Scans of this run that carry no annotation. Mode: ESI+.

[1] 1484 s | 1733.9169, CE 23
mz,intensity
162.9416,71
181.1465,79
212.3207,80
226.7639,78
256.3100,74
256.7243,72
445.2998,74
571.2526,85
626.8930,96
668.0028,100
749.2742,80
1087.3020,87

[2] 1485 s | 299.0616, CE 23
mz,intensity
64.0616,49
118.9566,56
191.7927,45
225.1273,52
284.7648,51
299.0623,100

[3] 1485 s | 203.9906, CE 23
mz,intensity
52.9435,14
54.9963,14
77.9366,13
88.9783,19
143.0117,14
202.0658,28
203.9904,100

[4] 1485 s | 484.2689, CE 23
mz,intensity
57.8054,48
61.2247,45
76.5822,45
83.9333,42
96.1395,41
156.5527,42
217.3119,41
389.0432,53
484.2746,100

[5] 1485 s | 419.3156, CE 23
mz,intensity
54.9828,76
58.0112,78
63.9881,69
82.9540,83
277.7405,70
282.9061,100
309.3168,77

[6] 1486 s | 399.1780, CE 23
mz,intensity
101.9684,2
115.8988,2
364.3195,2
399.1777,100

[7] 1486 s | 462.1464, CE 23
mz,intensity
65.6359,100
99.5425,82
103.4482,80
111.2933,87
125.2285,83
128.9243,85
130.2039,92
136.5863,79
163.8250,96
168.5933,91
187.5604,81
227.7320,91
425.3293,90

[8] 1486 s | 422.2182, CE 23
mz,intensity
52.0733,98
69.8862,79
71.9932,94
133.1701,87
210.8150,87
292.0474,81
294.2211,86
313.7841,100

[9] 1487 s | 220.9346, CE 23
mz,intensity
54.5739,18
60.3712,18
69.5013,17
80.4802,17
85.1733,19
90.9767,100
120.6610,20
147.3540,18
174.6505,16

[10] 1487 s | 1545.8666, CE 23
mz,intensity
160.2946,54
193.8636,55
202.0888,100
234.3840,59
300.4466,53
477.4064,65
786.2176,72
1198.7316,63

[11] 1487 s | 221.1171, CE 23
mz,intensity
50.9444,5
67.8816,6
81.0846,6
90.9767,33
148.8222,5
165.0560,5
170.9444,6
193.1220,6
200.2004,6
221.1171,100

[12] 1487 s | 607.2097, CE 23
mz,intensity
94.9180,60
151.9743,66
202.0655,100
488.8699,66

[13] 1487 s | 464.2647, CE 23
mz,intensity
59.0174,91
107.1420,99
113.8656,100
132.0133,84
223.1969,83
271.0524,87
293.2167,87
443.3656,95

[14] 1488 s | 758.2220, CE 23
mz,intensity
149.0446,11
167.0556,7
221.0843,22
225.0435,12
239.0945,28
281.0511,31
295.1026,7
299.0616,100
341.0190,13
355.0703,47
359.0285,37
415.0356,47
429.0886,68
503.1069,59

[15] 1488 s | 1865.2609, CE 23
mz,intensity
155.3096,87
162.9331,77
175.3756,84
191.1136,69
197.6299,100
207.7570,87
220.1902,70
367.3575,77
584.5665,88
622.3801,91
752.8428,78
1008.3345,84

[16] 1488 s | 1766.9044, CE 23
mz,intensity
187.5685,87
204.1484,100
225.6721,100
318.8330,94

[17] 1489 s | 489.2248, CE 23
mz,intensity
302.2057,6
312.9617,7
431.1711,7
489.2250,100

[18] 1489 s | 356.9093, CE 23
mz,intensity
51.0079,100
60.9221,96
72.9494,94
76.1021,87
244.0582,98

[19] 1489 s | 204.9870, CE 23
mz,intensity
63.9704,12
66.0114,10
88.9783,15
89.1138,10
175.1767,15
204.9870,100

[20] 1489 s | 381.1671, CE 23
mz,intensity
50.9681,7
59.0786,6
75.1068,6
85.9832,7
128.9296,6
151.1198,8
155.8057,7
381.1669,100

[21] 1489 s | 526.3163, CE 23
mz,intensity
90.4918,82
132.9521,72
169.0165,77
169.3997,71
187.4803,70
196.5172,67
250.3675,71
456.7173,100

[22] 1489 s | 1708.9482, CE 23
mz,intensity
196.2362,67
206.2946,69
242.5619,73
288.3293,83
298.9079,79
303.1345,80
317.6642,72
542.7736,81
837.1925,77
917.8047,100

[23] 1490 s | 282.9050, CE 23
mz,intensity
115.8422,78
153.0562,75
154.8885,87
178.0004,86
268.2350,100

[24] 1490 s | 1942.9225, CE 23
mz,intensity
151.0502,77
181.5013,77
287.3206,83
287.7018,78
298.3758,74
487.8016,77
508.2626,76
536.9641,100
746.6533,85

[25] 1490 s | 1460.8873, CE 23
mz,intensity
165.8531,76
181.0236,74
247.1900,70
279.9570,68
323.1740,75
511.1953,89
689.7483,81
1176.1456,100
1180.9122,73
1188.1581,76

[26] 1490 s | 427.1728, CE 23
mz,intensity
73.1048,17
96.1270,17
129.9037,17
158.8749,17
172.8152,16
427.1727,100

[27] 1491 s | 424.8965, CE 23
mz,intensity
78.9458,84
108.8449,100
160.9383,87

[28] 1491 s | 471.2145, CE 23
mz,intensity
53.0255,20
64.9591,17
91.0155,19
106.1393,21
111.0407,19
229.2327,21
257.7873,19
326.7097,20
403.0514,18
442.8181,20
471.2137,100

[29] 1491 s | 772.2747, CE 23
mz,intensity
80.9480,80
94.0940,80
100.1061,91
101.0395,85
179.8461,81
217.7852,89
228.9374,94
239.0947,88
266.8581,100
306.9321,81
418.1897,82
491.9282,86
722.8174,98

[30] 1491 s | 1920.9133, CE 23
mz,intensity
184.1724,85
192.7400,81
251.2660,92
318.2435,85
333.8088,81
339.3024,80
347.2740,86
371.8821,81
394.0818,79
637.6009,78
688.6378,81
1113.4027,84
1681.8119,100
1846.9954,95

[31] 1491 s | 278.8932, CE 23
mz,intensity
55.0772,93
74.9244,97
196.8217,100
231.0723,91

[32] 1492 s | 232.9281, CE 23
mz,intensity
70.9838,81
131.9642,81
167.1749,86
170.8113,83
218.0481,100

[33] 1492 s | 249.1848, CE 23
mz,intensity
104.5497,22
130.1068,22
144.2589,20
210.7224,24
249.1853,100

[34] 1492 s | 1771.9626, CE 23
mz,intensity
298.2452,77
640.2573,84
956.8710,100
1117.0607,87
1196.7075,85

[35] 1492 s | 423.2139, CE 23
mz,intensity
98.0093,8
171.1966,8
180.1435,7
199.1827,8
214.9510,8
312.1881,9
421.3105,10
423.2139,100

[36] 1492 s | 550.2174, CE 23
mz,intensity
58.8934,93
337.1361,96
348.8529,88
364.8661,93
398.8725,100

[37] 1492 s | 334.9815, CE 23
mz,intensity
67.0468,73
72.0858,76
75.0093,70
76.0664,73
88.9782,73
136.0974,77
205.0241,100
237.9575,73

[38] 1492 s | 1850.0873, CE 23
mz,intensity
156.5999,89
161.4720,85
224.1881,100
442.4889,84
694.0559,100
773.9124,93
1819.1129,100

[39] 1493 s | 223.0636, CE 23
mz,intensity
65.8840,16
141.0806,15
152.1190,16
177.0208,17
181.8446,19
223.0637,100

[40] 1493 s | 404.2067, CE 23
mz,intensity
90.9982,55
202.0657,100
218.0876,57
221.2316,56
235.1190,51
237.0853,54

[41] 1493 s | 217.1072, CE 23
mz,intensity
73.0628,18
155.0702,39
217.1087,100

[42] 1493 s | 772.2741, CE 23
mz,intensity
96.0582,76
233.8751,78
235.7573,89
237.0564,83
275.8272,81
311.3109,82
413.0575,100
702.0207,84

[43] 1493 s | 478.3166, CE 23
mz,intensity
77.8919,86
141.0383,98
149.1451,88
228.8308,100

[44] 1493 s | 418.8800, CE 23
mz,intensity
75.9741,100
110.9030,89
139.0671,92
347.4142,86

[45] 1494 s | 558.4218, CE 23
mz,intensity
59.4948,78
81.5368,84
83.6396,100
112.5621,83
112.5680,100
301.4311,92

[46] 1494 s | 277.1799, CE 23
mz,intensity
59.9702,9
61.9445,9
85.8909,8
121.0359,9
133.0780,10
203.0705,9
221.1165,10
277.1801,100

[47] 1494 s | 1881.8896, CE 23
mz,intensity
176.7603,54
176.7946,66
202.0888,100
212.7571,60
214.8640,59
215.3785,58
242.7568,58
451.0444,64
680.3267,64
1247.9827,60
1808.9648,62

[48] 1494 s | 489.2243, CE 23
mz,intensity
52.7839,82
53.2636,88
61.4476,97
72.2127,90
84.4025,87
84.4484,85
105.1442,100
109.6303,90
110.4987,88
180.7442,98
202.6388,85
376.6424,91

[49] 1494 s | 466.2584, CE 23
mz,intensity
62.5884,75
83.8109,95
85.6950,100
86.7469,82
99.3073,79
290.3446,80
444.8388,81

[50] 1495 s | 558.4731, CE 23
mz,intensity
93.8675,74
227.1721,100
443.9508,72
502.8921,75

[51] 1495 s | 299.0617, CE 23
mz,intensity
52.0544,91
56.4910,79
57.7172,87
65.7239,77
67.4747,80
81.8634,76
90.7356,79
99.1619,71
101.4450,85
106.2815,90
115.3089,100
130.5391,82
185.6216,93

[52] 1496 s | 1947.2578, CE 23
mz,intensity
195.2019,76
211.2375,85
218.8352,86
219.0800,76
285.6495,80
303.5031,80
316.9963,81
364.4923,90
421.3074,87
453.5541,84
525.8630,95
1386.5770,100
1515.7925,86
1633.9972,90

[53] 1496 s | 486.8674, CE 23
mz,intensity
181.2124,100
185.1864,93
240.0944,91
316.7687,91

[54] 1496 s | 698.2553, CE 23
mz,intensity
104.0795,39
121.9250,38
195.2294,50
239.0953,44
295.1035,62
369.1212,100
556.2197,43

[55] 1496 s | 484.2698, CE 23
mz,intensity
85.8789,44
190.0781,40
234.9482,40
438.4810,36
484.2745,100

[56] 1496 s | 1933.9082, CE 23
mz,intensity
208.5042,82
226.6638,77
267.8963,98
301.8686,79
425.5974,71
458.1769,70
468.6514,74
580.5767,82
625.0937,80
634.9413,75
841.6135,100
1403.3434,77
1742.9625,91

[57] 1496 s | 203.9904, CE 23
mz,intensity
46.9267,14
108.0604,14
118.0206,13
191.1641,14
203.9905,100

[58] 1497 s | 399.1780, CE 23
mz,intensity
52.9266,2
74.0924,3
87.8656,2
110.9078,2
112.9581,3
135.1226,2
174.9501,2
221.0267,2
399.1776,100

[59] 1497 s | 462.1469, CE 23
mz,intensity
56.0392,94
117.0565,92
277.8186,83
397.2711,100

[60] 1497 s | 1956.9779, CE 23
mz,intensity
163.0454,80
168.9752,100
264.3403,88
337.6418,91
337.8231,100
339.4540,100
390.1290,84
783.7903,90
1250.5239,94

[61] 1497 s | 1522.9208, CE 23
mz,intensity
165.8122,78
167.2816,91
169.6026,88
285.9109,72
443.9018,93
705.8774,96
1161.3312,100
1318.0284,92

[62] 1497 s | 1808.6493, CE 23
mz,intensity
164.0119,72
346.4101,81
476.2105,91
1033.9843,80
1086.6954,83
1418.4006,100
1449.3945,87

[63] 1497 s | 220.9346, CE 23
mz,intensity
49.6042,16
50.8461,14
53.6672,18
61.8869,14
68.4496,17
76.1304,16
77.4719,16
90.9766,100
147.2822,16
174.6650,17
188.3152,15

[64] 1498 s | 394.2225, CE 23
mz,intensity
242.2456,100
246.2345,91
274.1662,94
322.0323,93

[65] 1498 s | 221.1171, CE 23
mz,intensity
90.9766,26
202.0658,9
205.2337,6
221.1172,100

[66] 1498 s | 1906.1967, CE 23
mz,intensity
162.5436,82
168.4412,78
278.4367,81
322.5487,94
399.4901,83
533.9250,74
812.5832,100
1036.8245,86
1562.6989,98

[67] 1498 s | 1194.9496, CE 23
mz,intensity
151.2820,67
202.0887,100
257.4440,66
510.9564,66

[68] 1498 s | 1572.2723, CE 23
mz,intensity
150.1285,83
196.8267,96
199.6042,92
242.2168,84
312.0260,86
416.6451,95
438.1394,89
1190.2544,100
1526.8672,94

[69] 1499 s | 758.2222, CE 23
mz,intensity
149.0453,12
167.0554,12
221.0847,17
225.0433,10
239.0946,26
281.0510,45
295.1040,12
299.0615,100
341.0186,15
355.0698,49
359.0285,40
415.0367,40
429.0887,72
503.1070,85

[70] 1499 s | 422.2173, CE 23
mz,intensity
54.5336,92
55.5175,100
57.0643,93
68.8358,85
71.3773,89
219.8283,87
271.9442,82

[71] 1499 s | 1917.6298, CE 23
mz,intensity
202.0888,100
209.9609,59
221.1082,70
229.1801,71
713.5547,63
1120.2487,74

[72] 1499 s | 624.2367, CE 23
mz,intensity
86.9953,74
100.0465,73
153.8345,76
190.8609,72
192.1459,69
211.0557,69
221.0850,100
295.1036,83
310.8730,78
538.2416,80
557.4171,75
557.6086,73

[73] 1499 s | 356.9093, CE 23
mz,intensity
195.8875,79
221.1170,77
300.2931,77
317.3543,77
325.6631,100

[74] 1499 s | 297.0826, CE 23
mz,intensity
130.8887,100
176.1627,90
198.1100,94

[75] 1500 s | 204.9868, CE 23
mz,intensity
204.9871,78
205.0233,100
205.0857,13
205.1224,13
205.1957,11

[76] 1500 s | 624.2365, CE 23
mz,intensity
93.1107,89
134.9585,83
139.9179,83
143.1095,92
144.9598,91
160.2031,87
200.0218,85
215.7818,83
305.2806,92
476.8873,100
620.9301,92

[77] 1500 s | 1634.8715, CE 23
mz,intensity
168.0795,88
169.2967,73
181.6246,74
233.8067,90
233.9006,70
265.0409,89
373.0791,79
381.8300,70
457.5710,71
730.5219,73
811.3041,100
1436.5140,97

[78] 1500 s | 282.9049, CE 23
mz,intensity
50.0307,86
53.6938,79
58.7639,87
70.3282,81
71.0580,78
81.4346,91
93.7727,80
114.5962,81
133.2696,100
135.7907,78
212.6493,78

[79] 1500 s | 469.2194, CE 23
mz,intensity
56.4809,20
70.2686,22
79.7722,23
84.1839,22
133.7030,25
161.3738,25
196.0470,23
261.4432,20
324.4616,22
420.4165,21
469.2198,100

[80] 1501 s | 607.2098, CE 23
mz,intensity
65.9529,84
99.8724,85
128.0162,90
151.0200,99
398.9734,96
428.4981,100

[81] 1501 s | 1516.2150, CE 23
mz,intensity
161.6150,69
202.1959,69
204.9092,86
224.4148,68
229.1774,69
232.3117,83
490.6064,100
544.3883,80
565.0793,81
1197.5338,77

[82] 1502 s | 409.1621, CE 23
mz,intensity
58.0397,23
58.9711,20
69.9250,20
78.8948,22
332.0903,17
409.1617,100

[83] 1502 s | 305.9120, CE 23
mz,intensity
58.0383,70
58.4548,79
71.5473,83
103.3110,100
113.6505,72
145.3922,71
154.9774,72
163.4044,74

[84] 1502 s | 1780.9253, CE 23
mz,intensity
167.5981,77
177.9316,78
185.7132,92
194.3031,81
202.3445,76
261.2353,88
358.3245,90
447.9439,100
458.3015,91
463.4542,95
714.9171,81
826.8516,84
1087.0818,100
1195.7625,99

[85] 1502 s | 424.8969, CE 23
mz,intensity
56.0815,100
74.9504,81
86.0096,84
86.0555,79
86.0704,78
109.9388,94
128.0868,83
303.1267,97
364.7360,95
411.6552,85

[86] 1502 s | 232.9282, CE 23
mz,intensity
81.0575,100
184.0854,94

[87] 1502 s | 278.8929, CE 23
mz,intensity
59.8895,81
74.1034,76
94.0787,69
115.0394,77
126.9210,100
164.0387,85
239.0589,88

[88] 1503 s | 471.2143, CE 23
mz,intensity
61.9724,17
234.1451,18
335.3481,20
471.2159,100

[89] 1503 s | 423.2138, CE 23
mz,intensity
71.0499,8
178.0003,7
277.0114,9
380.8681,7
423.2140,100

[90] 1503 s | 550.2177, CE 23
mz,intensity
154.9158,84
348.3567,98
348.3852,100
363.8650,98

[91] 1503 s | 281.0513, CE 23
mz,intensity
51.0605,36
109.0764,38
163.9150,31
165.1602,36
191.2012,33
281.0518,100

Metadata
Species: Homo sapiens
Instrument: Thermo Orbitrap Exploris 240
Study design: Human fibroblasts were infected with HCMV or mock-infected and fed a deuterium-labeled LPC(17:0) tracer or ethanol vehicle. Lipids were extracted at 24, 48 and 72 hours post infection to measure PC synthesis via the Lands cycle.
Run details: time: 48 hours post infection; material: cultured fibroblast cells; treatment: HCMV infection (TB40/E-GFP); strain: HFF-hTERT fibroblasts; chromatography: Reversed phase; Phenomenex Kinetex C18 (100 x 2.1mm,2.6um)
Project: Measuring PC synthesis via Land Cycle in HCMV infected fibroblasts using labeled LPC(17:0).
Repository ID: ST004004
